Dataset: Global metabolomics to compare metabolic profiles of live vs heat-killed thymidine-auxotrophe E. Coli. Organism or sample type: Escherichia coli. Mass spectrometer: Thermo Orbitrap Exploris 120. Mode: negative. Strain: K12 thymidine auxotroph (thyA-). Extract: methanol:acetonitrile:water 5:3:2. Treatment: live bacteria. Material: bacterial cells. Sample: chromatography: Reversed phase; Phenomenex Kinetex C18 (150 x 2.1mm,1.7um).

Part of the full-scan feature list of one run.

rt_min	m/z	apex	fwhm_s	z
0.58	165.040	3.1e5	2	-
0.58	254.913	2.6e5	1	-
0.58	198.893	2.5e5	2	-
0.58	445.105	2.5e5	1	-
0.58	371.097	2.5e5	2	-
0.58	335.039	2.3e5	2	-
0.58	85.029	2.2e5	2	-
0.58	257.078	2.1e5	2	-
0.58	277.033	2.1e5	2	-
0.58	228.088	2.1e5	2	-
0.58	287.089	2.1e5	2	-
0.58	152.996	2.0e5	2	-
0.58	72.993	1.9e5	2	-
0.58	209.067	1.9e5	2	-
0.58	99.926	1.9e5	2	-
0.58	509.021	1.8e5	2	-
0.58	422.954	1.7e5	2	-
0.58	290.099	1.6e5	2	-
0.58	304.115	1.6e5	2	-
0.58	206.870	1.5e5	2	-
0.58	255.028	1.4e5	2	-
0.58	88.988	1.3e5	2	-
0.58	491.011	1.2e5	1	-
0.58	217.083	1.1e5	2	-
0.58	349.054	9.6e4	2	-
0.58	208.867	9.1e4	2	-
0.58	186.887	8.7e4	2	-
0.58	187.098	8.0e4	1	-
0.58	334.880	7.6e4	1	-
0.58	188.056	7.5e4	2	-
0.58	138.980	6.4e4	2	-
0.58	203.067	6.3e4	2	-
0.58	192.859	6.0e4	2	-
0.58	155.866	5.5e5	3	-
0.58	188.866	4.8e5	2	-
0.58	225.841	4.4e5	2	-
0.58	166.835	4.1e5	1	-
0.58	213.017	3.7e5	2	-
0.58	189.864	3.6e5	2	-
0.58	347.032	3.5e5	1	-
0.58	185.989	3.4e5	2	-
0.58	309.097	3.2e5	2	-
0.58	164.838	3.0e5	2	-
0.58	145.014	2.7e5	2	-
0.58	207.051	2.6e5	2	-
0.58	227.838	2.6e5	2	-
0.58	193.035	2.4e5	2	-
0.58	168.832	2.3e5	1	-
0.58	149.046	2.3e5	1	-
0.58	258.038	2.1e5	2	-
0.58	66.010	1.9e5	25	-
0.58	224.843	1.8e5	2	-
0.58	191.861	1.7e5	2	-
0.58	836.629	1.6e5	4	-
0.58	287.054	1.4e5	1	-
0.58	158.939	1.4e5	1	-
0.58	146.867	1.3e5	2	-
0.58	180.860	1.2e5	1	-
0.58	215.014	1.2e5	2	-
0.58	147.959	1.2e5	30	-
0.58	65.345	1.2e5	2	-
0.58	226.839	1.1e5	2	-
0.58	180.900	1.0e5	2	-
0.58	146.962	1.0e5	1	-
0.58	187.885	8.6e4	2	-
0.58	145.051	8.5e4	2	-
0.58	215.033	8.4e4	2	-
0.58	177.860	7.9e4	2	-
0.58	205.035	7.8e4	2	-
0.58	179.860	7.1e4	2	-
0.58	275.054	6.1e4	1	-
0.58	173.046	5.4e4	2	-
0.58	173.009	5.3e4	2	-
0.59	221.067	4.7e5	1	-
0.59	120.032	4.4e5	30	-
0.59	164.836	3.6e5	2	-
0.59	243.028	2.4e5	1	-
0.59	80.975	1.8e5	2	-
0.59	201.802	1.7e5	2	-
0.59	138.890	1.7e5	2	-
0.59	159.965	1.7e5	1	-
0.59	211.929	1.6e5	2	-
0.59	460.028	1.5e5	1	-
0.59	308.099	1.5e5	2	-
0.59	198.899	1.4e5	2	-
0.59	257.811	1.4e5	1	-
0.59	187.996	1.3e5	1	-
0.59	311.094	1.1e5	1	-
0.59	290.088	1.0e5	1	-
0.59	259.808	9.5e4	2	-
0.59	235.046	9.2e4	2	-
0.59	349.027	8.9e4	1	-
0.59	156.866	8.6e4	2	-
0.59	182.862	7.4e4	2	-
0.59	203.093	6.4e4	2	-
0.59	272.089	6.0e5	1	-
0.59	405.011	5.8e5	1	-
0.59	338.066	5.7e5	1	-
0.59	304.061	4.1e5	1	-
0.59	410.027	1.5e5	2	-
